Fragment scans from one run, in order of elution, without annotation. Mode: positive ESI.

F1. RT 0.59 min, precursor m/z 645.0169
336.3800 / 596;
336.7701 / 298;
342.0870 / 402;
419.0540 / 492;
468.9401 / 388;
525.0637 / 298;
552.0244 / 447;
561.9344 / 418;
570.2075 / 388;
597.7406 / 298;
622.0322 / 313;
623.0262 / 283;
641.4854 / 507;
645.0096 / 999

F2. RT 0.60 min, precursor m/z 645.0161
244.2136 / 318;
280.8148 / 378;
303.0347 / 363;
349.8235 / 515;
388.8915 / 318;
420.8422 / 409;
441.9864 / 454;
442.8584 / 333;
453.2921 / 424;
486.2991 / 469;
516.4451 / 454;
521.7980 / 333;
557.8622 / 333;
645.0078 / 999

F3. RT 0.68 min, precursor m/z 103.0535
84.9496 / 65;
97.0261 / 93;
103.0533 / 999

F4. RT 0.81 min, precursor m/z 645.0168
157.0990 / 268;
242.8935 / 219;
252.8789 / 317;
266.9313 / 439;
272.0754 / 597;
279.7990 / 317;
496.8586 / 256;
512.9214 / 341;
562.9413 / 268;
597.2026 / 292;
599.8676 / 487;
602.0385 / 646;
634.1642 / 256;
645.0131 / 999

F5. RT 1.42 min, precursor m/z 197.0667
99.9478 / 36;
110.0876 / 59;
118.9109 / 59;
134.0921 / 47;
136.9182 / 41;
140.0445 / 221;
154.0899 / 65;
156.9737 / 49;
193.9716 / 63;
197.0688 / 999

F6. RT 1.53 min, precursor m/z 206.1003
117.0552 / 50;
118.0647 / 117;
142.0662 / 61;
144.0818 / 175;
146.0612 / 204;
147.0618 / 45;
159.0936 / 49;
170.0596 / 124;
188.0697 / 999;
189.0773 / 110

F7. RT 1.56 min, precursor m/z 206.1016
132.0805 / 71;
144.0824 / 108;
146.0588 / 370;
170.0623 / 54;
188.0709 / 999;
189.0723 / 85

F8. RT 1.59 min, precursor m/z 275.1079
119.0835 / 83;
172.9518 / 93;
231.0925 / 176;
231.1997 / 80;
232.9263 / 58;
253.0231 / 83;
259.1111 / 93;
275.1104 / 999

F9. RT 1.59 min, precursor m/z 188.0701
97.9713 / 69;
118.0625 / 110;
133.0562 / 107;
136.9445 / 82;
138.9522 / 82;
143.0743 / 72;
144.0782 / 119;
146.0586 / 597;
158.0697 / 79;
163.9400 / 85;
169.0948 / 110;
170.0614 / 135;
181.9464 / 72;
188.0720 / 999

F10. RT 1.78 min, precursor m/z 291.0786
133.0144 / 44;
151.0258 / 52;
189.1085 / 56;
224.9093 / 73;
231.0847 / 212;
232.0927 / 58;
266.1059 / 44;
289.0915 / 999

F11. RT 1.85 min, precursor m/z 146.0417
90.9508 / 110;
113.0340 / 172;
122.0405 / 110;
126.0449 / 378;
138.0472 / 158;
141.0448 / 158;
142.9816 / 196;
146.0429 / 999

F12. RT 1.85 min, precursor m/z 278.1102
159.9313 / 90;
177.0135 / 68;
216.9689 / 71;
217.0847 / 71;
217.1039 / 128;
236.9412 / 71;
250.8982 / 74;
254.0660 / 90;
254.9238 / 84;
259.1036 / 74;
264.9112 / 74;
267.9358 / 74;
275.1160 / 150;
276.1121 / 999

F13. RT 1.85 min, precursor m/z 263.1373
261.1312 / 999;
263.1340 / 233

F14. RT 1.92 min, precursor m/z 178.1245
84.9601 / 31;
91.0530 / 24;
118.9223 / 25;
119.0487 / 141;
131.9768 / 30;
146.0133 / 42;
178.1228 / 999

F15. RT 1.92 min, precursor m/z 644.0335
187.9651 / 918;
202.9666 / 999;
212.9247 / 756;
216.0318 / 810;
259.0804 / 594;
318.0956 / 513;
440.2748 / 945;
446.9905 / 756;
498.2108 / 999;
520.7426 / 540;
529.7493 / 702;
610.1475 / 594;
612.6705 / 594;
641.4911 / 621

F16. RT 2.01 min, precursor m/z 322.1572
136.0760 / 150;
164.0710 / 201;
182.0822 / 356;
291.0898 / 47;
303.1424 / 999;
304.1486 / 148;
320.0391 / 41;
320.1469 / 43;
322.1562 / 533

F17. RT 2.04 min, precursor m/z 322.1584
136.0779 / 66;
182.0828 / 123;
290.1682 / 45;
293.0445 / 43;
303.1407 / 999;
304.1419 / 79;
311.3399 / 44;
322.1542 / 333

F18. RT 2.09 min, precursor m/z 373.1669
84.9582 / 105;
89.0595 / 105;
135.0220 / 75;
208.9991 / 131;
297.9768 / 79;
302.3770 / 85;
323.0337 / 121;
336.2215 / 98;
348.6853 / 151;
352.1059 / 95;
355.3517 / 88;
358.0058 / 121;
371.2026 / 141;
373.1678 / 999

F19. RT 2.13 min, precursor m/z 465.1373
131.0519 / 55;
133.0842 / 67;
146.9962 / 57;
221.0757 / 63;
243.1254 / 65;
244.1114 / 63;
255.1168 / 53;
264.1002 / 63;
278.9788 / 53;
324.0085 / 67;
371.1825 / 53;
372.1548 / 47;
386.8967 / 65;
465.1389 / 999

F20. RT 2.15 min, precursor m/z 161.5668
80.0756 / 88;
91.9586 / 84;
100.9913 / 84;
104.0321 / 151;
113.0336 / 306;
116.9682 / 84;
119.0043 / 95;
122.0444 / 109;
126.0434 / 359;
137.0094 / 84;
139.0539 / 999;
144.8442 / 113;
145.0186 / 331;
148.0580 / 689

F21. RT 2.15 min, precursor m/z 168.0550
84.9580 / 134;
100.0310 / 57;
119.9593 / 81;
124.9851 / 45;
125.9811 / 39;
135.0515 / 39;
139.0479 / 55;
143.9951 / 100;
146.9558 / 39;
148.0585 / 233;
155.0512 / 44;
156.9640 / 42;
160.9851 / 42;
168.0544 / 999

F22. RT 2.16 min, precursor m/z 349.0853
115.0058 / 48;
197.1344 / 37;
213.9985 / 55;
221.0694 / 206;
233.0789 / 51;
265.0976 / 75;
288.0716 / 45;
291.0702 / 124;
299.9441 / 37;
300.0155 / 39;
305.0843 / 39;
331.3535 / 56;
347.1724 / 60;
349.0804 / 999

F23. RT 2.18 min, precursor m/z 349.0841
151.0296 / 30;
163.0332 / 30;
175.0301 / 30;
177.0449 / 47;
195.0553 / 39;
207.0552 / 44;
221.0703 / 190;
249.0437 / 36;
251.0766 / 29;
291.0773 / 105;
305.0943 / 33;
309.0938 / 29;
347.1685 / 65;
349.0852 / 999

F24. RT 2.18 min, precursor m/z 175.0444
77.9251 / 14;
98.0120 / 17;
103.0381 / 11;
116.0714 / 9;
124.0264 / 19;
126.0417 / 12;
129.9531 / 12;
132.0433 / 10;
133.0336 / 52;
146.0401 / 139;
150.9805 / 10;
155.0476 / 180;
163.0294 / 14;
175.0442 / 999

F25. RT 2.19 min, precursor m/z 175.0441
98.0121 / 15;
100.0262 / 15;
107.0189 / 19;
109.9158 / 11;
126.0437 / 44;
133.0356 / 90;
135.0499 / 17;
142.0332 / 12;
146.0418 / 167;
151.0312 / 16;
155.0462 / 264;
175.0441 / 999

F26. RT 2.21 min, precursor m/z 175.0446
98.0150 / 32;
100.0063 / 10;
111.0225 / 10;
120.0234 / 16;
126.0442 / 26;
129.0312 / 18;
132.9791 / 17;
133.0329 / 55;
135.0477 / 26;
142.0407 / 20;
145.0288 / 10;
146.0417 / 193;
155.0470 / 210;
175.0447 / 999

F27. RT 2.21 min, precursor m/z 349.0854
133.0186 / 36;
161.0115 / 25;
175.0391 / 39;
177.0420 / 84;
193.0383 / 28;
195.0563 / 67;
207.0536 / 24;
221.0686 / 101;
239.0775 / 24;
251.0779 / 39;
265.0951 / 32;
291.0729 / 93;
347.1704 / 49;
349.0834 / 999

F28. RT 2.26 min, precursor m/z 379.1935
113.0954 / 61;
116.0726 / 70;
152.0796 / 68;
161.0483 / 57;
180.9862 / 64;
212.0909 / 59;
224.0368 / 102;
246.0441 / 57;
275.0834 / 61;
315.0069 / 55;
358.0424 / 63;
361.1457 / 413;
377.1403 / 163;
379.1951 / 999

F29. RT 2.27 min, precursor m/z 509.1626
112.0659 / 42;
124.9998 / 42;
151.1150 / 45;
216.1008 / 42;
251.0297 / 55;
263.1622 / 52;
286.1177 / 45;
309.1342 / 52;
381.0733 / 52;
429.1790 / 63;
479.9298 / 44;
489.0008 / 55;
499.2157 / 49;
509.1617 / 999

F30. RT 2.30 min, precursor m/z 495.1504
147.1018 / 62;
179.0667 / 41;
198.9562 / 54;
235.1091 / 53;
337.1839 / 49;
375.2098 / 89;
382.9735 / 43;
387.1685 / 59;
429.7165 / 43;
442.8786 / 47;
489.8973 / 52;
492.6709 / 46;
493.2274 / 67;
495.1481 / 999

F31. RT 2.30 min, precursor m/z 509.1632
125.9373 / 43;
239.0852 / 127;
244.0023 / 49;
248.0636 / 52;
273.1160 / 43;
280.0731 / 61;
309.1282 / 46;
311.1414 / 55;
324.9920 / 57;
367.8117 / 67;
413.2475 / 43;
429.1669 / 164;
466.1055 / 55;
509.1645 / 999

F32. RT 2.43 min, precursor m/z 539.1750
330.9195 / 54;
338.1594 / 50;
419.2367 / 99;
420.2215 / 64;
432.4945 / 51;
439.0515 / 50;
439.2457 / 80;
471.8297 / 51;
503.0310 / 57;
503.1761 / 51;
528.6869 / 54;
537.1508 / 70;
537.2043 / 66;
539.1751 / 999

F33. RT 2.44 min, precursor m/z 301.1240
81.0759 / 58;
87.0407 / 41;
89.0610 / 51;
103.0449 / 51;
107.0526 / 55;
197.1130 / 39;
201.9995 / 45;
210.9847 / 42;
216.1039 / 46;
223.0535 / 49;
281.1277 / 42;
281.1559 / 52;
299.1290 / 56;
301.1253 / 999

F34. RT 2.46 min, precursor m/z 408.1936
180.8919 / 94;
183.1016 / 69;
257.2595 / 75;
275.1108 / 87;
305.1683 / 83;
319.1335 / 77;
325.0861 / 77;
340.0225 / 69;
343.1124 / 71;
348.0908 / 71;
363.1724 / 108;
385.2187 / 71;
406.1848 / 110;
408.1948 / 999

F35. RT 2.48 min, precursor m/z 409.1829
349.1810 / 25;
407.1898 / 610;
409.1833 / 999

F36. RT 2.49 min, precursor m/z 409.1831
349.1840 / 104;
407.1892 / 999;
409.1839 / 247

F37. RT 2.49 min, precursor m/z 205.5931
113.0391 / 74;
115.0069 / 58;
120.1212 / 50;
126.0409 / 97;
139.0518 / 231;
145.0163 / 181;
148.0585 / 71;
150.0566 / 59;
161.0652 / 999;
163.0278 / 271;
181.0365 / 182;
183.0779 / 830;
184.0776 / 76;
189.0431 / 111

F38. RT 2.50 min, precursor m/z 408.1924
349.1841 / 536;
350.1876 / 81;
408.1926 / 999

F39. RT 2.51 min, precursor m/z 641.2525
89.0595 / 141;
133.0863 / 193;
156.0122 / 60;
177.1126 / 58;
271.0336 / 126;
371.2274 / 999;
372.2312 / 170

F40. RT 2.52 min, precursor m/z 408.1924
349.1843 / 512;
350.1882 / 104;
408.1924 / 999

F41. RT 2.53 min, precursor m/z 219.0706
126.0464 / 28;
135.0505 / 28;
139.0529 / 100;
142.0387 / 37;
146.0405 / 106;
148.0574 / 48;
155.0470 / 106;
159.0467 / 57;
161.0636 / 143;
168.0549 / 274;
177.0454 / 37;
181.0617 / 71;
190.0686 / 369;
219.0712 / 999

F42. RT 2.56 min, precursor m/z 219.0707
117.0403 / 81;
133.0186 / 47;
135.0467 / 50;
139.0547 / 173;
144.8851 / 100;
146.0417 / 218;
155.0498 / 106;
159.0546 / 44;
161.0647 / 227;
168.0567 / 303;
181.0354 / 57;
190.0681 / 599;
195.0550 / 50;
219.0709 / 999

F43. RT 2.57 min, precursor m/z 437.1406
131.0842 / 19;
177.0457 / 17;
189.0471 / 18;
251.0878 / 20;
277.0980 / 42;
348.0476 / 19;
359.1321 / 18;
376.1657 / 18;
379.1240 / 44;
379.2074 / 22;
380.1381 / 23;
406.1735 / 19;
435.2188 / 117;
437.1400 / 999

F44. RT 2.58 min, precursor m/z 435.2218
103.0402 / 138;
155.0757 / 88;
207.0550 / 161;
247.0876 / 81;
301.9969 / 93;
349.1836 / 166;
363.1581 / 108;
379.1284 / 204;
379.1982 / 93;
415.2460 / 98;
416.2565 / 101;
418.1771 / 83;
433.2055 / 106;
435.2194 / 999

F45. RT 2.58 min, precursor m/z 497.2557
160.1344 / 111;
246.0597 / 108;
263.0213 / 96;
282.1914 / 90;
305.1571 / 90;
322.1291 / 117;
324.1207 / 99;
335.1131 / 99;
351.1130 / 111;
433.0676 / 96;
479.2439 / 231;
494.2108 / 126;
495.2486 / 390;
497.2503 / 999

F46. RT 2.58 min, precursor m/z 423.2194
363.1628 / 150;
421.1684 / 999;
423.2206 / 41

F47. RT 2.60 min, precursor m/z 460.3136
89.0604 / 154;
99.0473 / 47;
133.0845 / 83;
174.0067 / 48;
197.1237 / 46;
221.1363 / 54;
327.1942 / 67;
353.1008 / 56;
401.9804 / 51;
415.2475 / 385;
416.2557 / 56;
439.2118 / 64;
442.2230 / 46;
460.3112 / 999

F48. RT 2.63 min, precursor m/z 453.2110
393.2088 / 119;
451.2147 / 999;
453.2153 / 82

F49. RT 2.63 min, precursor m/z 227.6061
126.0472 / 77;
145.0205 / 221;
148.0554 / 79;
160.0646 / 67;
161.0635 / 552;
163.0313 / 228;
174.0764 / 87;
181.0405 / 112;
183.0780 / 546;
186.9563 / 72;
189.0432 / 179;
205.0927 / 999;
207.0533 / 376;
225.0630 / 105

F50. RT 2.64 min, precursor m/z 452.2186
393.2098 / 562;
394.2137 / 86;
452.2186 / 999

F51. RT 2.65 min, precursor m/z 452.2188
393.2105 / 576;
394.2145 / 90;
452.2185 / 999

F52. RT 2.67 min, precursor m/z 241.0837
139.0520 / 76;
146.0415 / 100;
155.0453 / 58;
159.0515 / 52;
161.0661 / 93;
168.0532 / 102;
181.0640 / 107;
183.0784 / 72;
190.0663 / 102;
195.0557 / 32;
203.0775 / 111;
212.0826 / 190;
218.0827 / 36;
241.0836 / 999

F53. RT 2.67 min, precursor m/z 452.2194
393.2094 / 543;
394.2184 / 31;
452.2184 / 999

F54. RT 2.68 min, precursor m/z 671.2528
169.0251 / 93;
199.0914 / 90;
254.1067 / 90;
395.0091 / 156;
406.9687 / 105;
425.1404 / 93;
493.0909 / 105;
551.3072 / 256;
558.8911 / 96;
570.3222 / 169;
578.1348 / 129;
655.6756 / 108;
669.2507 / 105;
671.2596 / 999

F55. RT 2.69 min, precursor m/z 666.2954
142.9758 / 89;
224.1428 / 64;
326.0765 / 60;
373.1979 / 60;
409.1194 / 95;
451.2183 / 60;
551.3048 / 62;
569.3137 / 999;
570.3186 / 323;
572.4809 / 58;
586.2774 / 84;
636.9623 / 65;
663.2831 / 89;
664.2857 / 141

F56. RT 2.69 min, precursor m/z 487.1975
89.0565 / 127;
149.0205 / 127;
251.1573 / 141;
253.1014 / 210;
412.1059 / 166;
421.7463 / 152;
423.2331 / 221;
429.1701 / 999;
430.1771 / 286;
444.2163 / 152;
455.2517 / 188;
468.1829 / 130;
484.1799 / 228;
485.1464 / 199

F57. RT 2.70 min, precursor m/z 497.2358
495.2402 / 652;
497.2363 / 999

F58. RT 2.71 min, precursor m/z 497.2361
495.2415 / 463;
497.2360 / 999

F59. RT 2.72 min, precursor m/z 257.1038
89.0577 / 93;
132.9570 / 70;
138.0292 / 161;
147.0372 / 567;
148.0391 / 68;
160.0450 / 198;
179.0023 / 97;
182.0607 / 115;
191.0625 / 72;
204.0668 / 100;
206.0182 / 79;
220.0510 / 94;
249.0446 / 163;
257.1036 / 999

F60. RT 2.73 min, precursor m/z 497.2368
437.2355 / 115;
495.2410 / 999;
497.2387 / 119

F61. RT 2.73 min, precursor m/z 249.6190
89.0596 / 121;
139.0507 / 69;
143.0044 / 98;
145.0150 / 86;
161.0648 / 331;
163.0290 / 237;
181.0383 / 145;
183.0776 / 289;
189.0450 / 187;
196.0841 / 125;
205.0893 / 608;
207.0561 / 402;
227.1043 / 999;
233.0703 / 227

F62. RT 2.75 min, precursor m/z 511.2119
393.2107 / 59;
451.2167 / 150;
509.2204 / 999;
511.2142 / 298

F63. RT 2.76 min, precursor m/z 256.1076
103.0368 / 53;
139.0531 / 128;
159.0469 / 75;
161.0677 / 86;
163.0276 / 66;
183.0775 / 243;
196.0904 / 57;
203.0788 / 81;
205.0892 / 117;
207.0547 / 75;
225.0856 / 95;
227.1008 / 139;
251.0776 / 75;
256.1087 / 999

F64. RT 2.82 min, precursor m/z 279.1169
138.0328 / 505;
147.0381 / 624;
160.0446 / 743;
161.0634 / 797;
174.0696 / 452;
178.9999 / 476;
181.0647 / 500;
182.0592 / 642;
204.0703 / 975;
205.0159 / 636;
226.0855 / 476;
227.1006 / 642;
249.0403 / 624;
279.1172 / 999

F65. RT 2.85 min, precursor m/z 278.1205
126.0443 / 69;
146.0425 / 146;
155.0477 / 84;
161.0658 / 72;
168.0545 / 174;
177.0425 / 88;
183.0778 / 172;
205.0908 / 119;
207.0546 / 140;
227.1055 / 193;
231.0494 / 42;
233.0751 / 66;
249.1230 / 49;
278.1207 / 999

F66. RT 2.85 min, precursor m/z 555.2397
437.2372 / 55;
495.2416 / 160;
553.2468 / 999;
555.2478 / 78

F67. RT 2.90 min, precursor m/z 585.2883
583.2949 / 447;
585.2902 / 999

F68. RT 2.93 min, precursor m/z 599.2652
481.2611 / 45;
539.2682 / 157;
540.2747 / 55;
597.2744 / 999;
599.2662 / 481

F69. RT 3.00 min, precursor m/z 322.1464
89.0583 / 36;
146.0405 / 38;
159.0516 / 77;
163.0279 / 36;
168.0542 / 96;
181.0631 / 74;
203.0772 / 38;
207.0531 / 52;
225.0612 / 63;
227.1033 / 61;
251.0807 / 43;
269.1215 / 57;
293.1451 / 45;
322.1461 / 999

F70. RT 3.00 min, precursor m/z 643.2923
525.2901 / 86;
583.2952 / 152;
584.2972 / 57;
641.2972 / 999;
643.2938 / 953

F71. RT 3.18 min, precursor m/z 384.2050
89.0605 / 111;
103.0399 / 22;
133.0870 / 54;
144.0777 / 37;
166.0907 / 40;
177.1114 / 30;
188.1050 / 34;
232.1281 / 25;
254.1476 / 23;
373.2152 / 28;
373.7180 / 37;
381.7001 / 41;
382.2013 / 58;
384.2048 / 999

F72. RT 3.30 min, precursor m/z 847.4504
155.0702 / 54;
168.1065 / 69;
205.1042 / 41;
302.0626 / 41;
423.2651 / 48;
461.0713 / 43;
529.1267 / 45;
663.2756 / 44;
789.4456 / 61;
790.4389 / 67;
832.7050 / 41;
843.5072 / 54;
845.3600 / 44;
847.4489 / 999

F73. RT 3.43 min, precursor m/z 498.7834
89.0586 / 610;
103.0386 / 379;
133.0867 / 999;
144.0783 / 185;
177.1117 / 222;
188.1018 / 119;
195.0955 / 173;
199.1233 / 127;
210.1184 / 159;
221.1397 / 195;
232.1280 / 179;
254.1392 / 131;
490.7704 / 155;
497.2021 / 389

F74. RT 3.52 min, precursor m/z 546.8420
89.0600 / 963;
133.0845 / 999;
144.0770 / 132;
166.0892 / 344;
177.1129 / 430;
188.0984 / 91;
199.1259 / 178;
210.1177 / 109;
221.1404 / 334;
232.1314 / 138;
243.1513 / 105;
254.1416 / 157;
545.2883 / 450;
546.8412 / 125

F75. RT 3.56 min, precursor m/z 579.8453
89.0587 / 653;
133.0865 / 746;
166.0891 / 185;
177.1129 / 500;
188.1018 / 160;
210.1178 / 239;
232.1300 / 166;
254.1461 / 232;
276.1566 / 149;
568.8537 / 225;
569.3573 / 249;
571.3333 / 809;
571.8278 / 200;
579.8437 / 999

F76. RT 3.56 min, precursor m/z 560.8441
80.0536 / 146;
87.0460 / 170;
89.0586 / 791;
102.0677 / 309;
103.0401 / 98;
124.0812 / 166;
131.0697 / 94;
133.0851 / 999;
134.0898 / 188;
155.1010 / 179;
177.1122 / 825;
199.1262 / 186;
219.1201 / 87;
221.1383 / 321

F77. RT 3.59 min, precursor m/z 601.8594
87.0429 / 245;
89.0598 / 843;
133.0864 / 999;
177.1113 / 651;
221.1380 / 334;
232.1281 / 374;
590.8691 / 313;
591.8831 / 408;
593.3453 / 957;
593.8488 / 408;
594.3569 / 287;
599.3821 / 334;
599.8728 / 304;
600.3101 / 308

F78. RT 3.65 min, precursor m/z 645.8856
89.0598 / 462;
133.0868 / 550;
177.1120 / 190;
221.1359 / 241;
353.2212 / 98;
634.8875 / 215;
635.3973 / 245;
635.8949 / 82;
637.3735 / 427;
637.8712 / 118;
638.3792 / 103;
643.4124 / 192;
643.9064 / 179;
645.8848 / 999

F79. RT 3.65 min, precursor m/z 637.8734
89.0587 / 999;
133.0853 / 988;
166.0889 / 257;
177.1122 / 430;
188.1040 / 218;
221.1414 / 117;
232.1240 / 147;
254.1407 / 158;
309.1969 / 122;
317.7067 / 92;
626.3744 / 126;
634.8941 / 175;
635.3964 / 143;
637.8640 / 108

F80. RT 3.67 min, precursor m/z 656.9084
89.0597 / 569;
103.0375 / 150;
133.0874 / 939;
144.0797 / 106;
166.0912 / 150;
177.1132 / 449;
210.1139 / 102;
221.1393 / 251;
239.1472 / 130;
254.1407 / 140;
298.1689 / 113;
353.2111 / 145;
362.2324 / 104;
655.3484 / 999

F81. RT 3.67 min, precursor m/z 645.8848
87.0456 / 202;
89.0602 / 999;
102.0670 / 170;
133.0848 / 919;
155.0988 / 232;
177.1116 / 733;
199.1242 / 193;
221.1393 / 325;
239.1233 / 127;
243.1511 / 168;
265.1596 / 159;
637.8861 / 134;
643.4251 / 267;
645.8836 / 298

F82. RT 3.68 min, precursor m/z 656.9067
89.0596 / 866;
102.0670 / 350;
117.0878 / 206;
133.0866 / 999;
177.1126 / 432;
188.1035 / 336;
191.0937 / 147;
210.1127 / 226;
221.1405 / 759;
276.1572 / 192;
320.1850 / 147;
339.7188 / 161;
653.3649 / 166;
655.3603 / 920

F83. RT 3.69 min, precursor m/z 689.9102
89.0603 / 341;
133.0870 / 185;
177.1122 / 152;
188.1051 / 112;
232.1281 / 112;
657.3597 / 118;
678.9309 / 207;
681.3984 / 223;
681.8951 / 219;
682.3983 / 120;
687.3398 / 124;
687.4371 / 329;
687.9360 / 369;
689.9084 / 999

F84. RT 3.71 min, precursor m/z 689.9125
89.0609 / 181;
133.0864 / 258;
177.1111 / 260;
188.0989 / 74;
199.1232 / 72;
243.1481 / 93;
525.2831 / 97;
678.9130 / 158;
681.4007 / 424;
681.9086 / 172;
682.3928 / 81;
687.4263 / 256;
687.9347 / 156;
689.9121 / 999

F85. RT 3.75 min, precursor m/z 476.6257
80.0542 / 213;
89.0594 / 999;
102.0674 / 352;
103.0377 / 130;
124.0812 / 311;
131.0710 / 138;
133.0866 / 930;
146.0938 / 203;
155.0999 / 312;
164.1057 / 152;
175.0932 / 146;
177.1107 / 751;
199.1240 / 157;
221.1370 / 344

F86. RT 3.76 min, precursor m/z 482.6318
80.0534 / 267;
87.0451 / 133;
89.0591 / 662;
102.0667 / 152;
133.0863 / 999;
144.0786 / 276;
146.0943 / 155;
155.0973 / 137;
166.0874 / 164;
177.1129 / 541;
188.1033 / 132;
215.1297 / 324;
221.1389 / 206;
243.1477 / 128

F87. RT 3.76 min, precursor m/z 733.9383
89.0580 / 230;
133.0862 / 553;
177.1096 / 187;
221.1378 / 446;
442.6929 / 179;
494.7921 / 230;
588.7017 / 170;
643.2803 / 259;
651.3832 / 238;
726.4265 / 221;
731.3479 / 170;
731.4579 / 739;
731.9614 / 387;
733.9399 / 999

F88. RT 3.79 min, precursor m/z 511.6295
89.0588 / 273;
124.0797 / 95;
133.0868 / 390;
144.0752 / 81;
166.0894 / 82;
177.1123 / 232;
215.1291 / 999;
216.1322 / 75;
221.1432 / 108;
232.1304 / 96;
259.1522 / 99;
303.1825 / 100;
479.2910 / 125;
497.2990 / 194

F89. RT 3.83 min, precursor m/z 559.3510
89.0603 / 136;
125.0961 / 91;
177.1131 / 42;
197.1184 / 47;
215.1281 / 999;
216.1320 / 179;
259.1563 / 167;
303.1783 / 87;
347.2129 / 47;
523.3122 / 234;
524.3123 / 59;
541.3187 / 142;
542.3210 / 50;
559.3518 / 179

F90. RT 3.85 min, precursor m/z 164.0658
82.0607 / 15;
85.0860 / 25;
111.0291 / 35;
118.9398 / 17;
124.0529 / 28;
125.0188 / 19;
125.0668 / 25;
130.0541 / 79;
131.0634 / 28;
132.0617 / 25;
138.0628 / 21;
152.0771 / 27;
164.0675 / 999

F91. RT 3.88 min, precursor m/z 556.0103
89.0585 / 288;
91.0670 / 189;
102.0677 / 175;
124.0793 / 299;
133.0866 / 999;
146.0936 / 277;
166.0893 / 502;
177.1124 / 886;
199.1227 / 265;
210.1210 / 220;
215.1287 / 861;
221.1468 / 257;
232.1288 / 488;
243.1519 / 274

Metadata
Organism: Homo sapiens
Instrument: maXis impact HD
Extract: 90% ethanol-water
Method: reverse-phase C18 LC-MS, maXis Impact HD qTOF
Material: stool (fecal swab)
Project: American Gut Phase 1 - Metabolomics
Keywords: human, stool, fecal, metabolome
MassIVE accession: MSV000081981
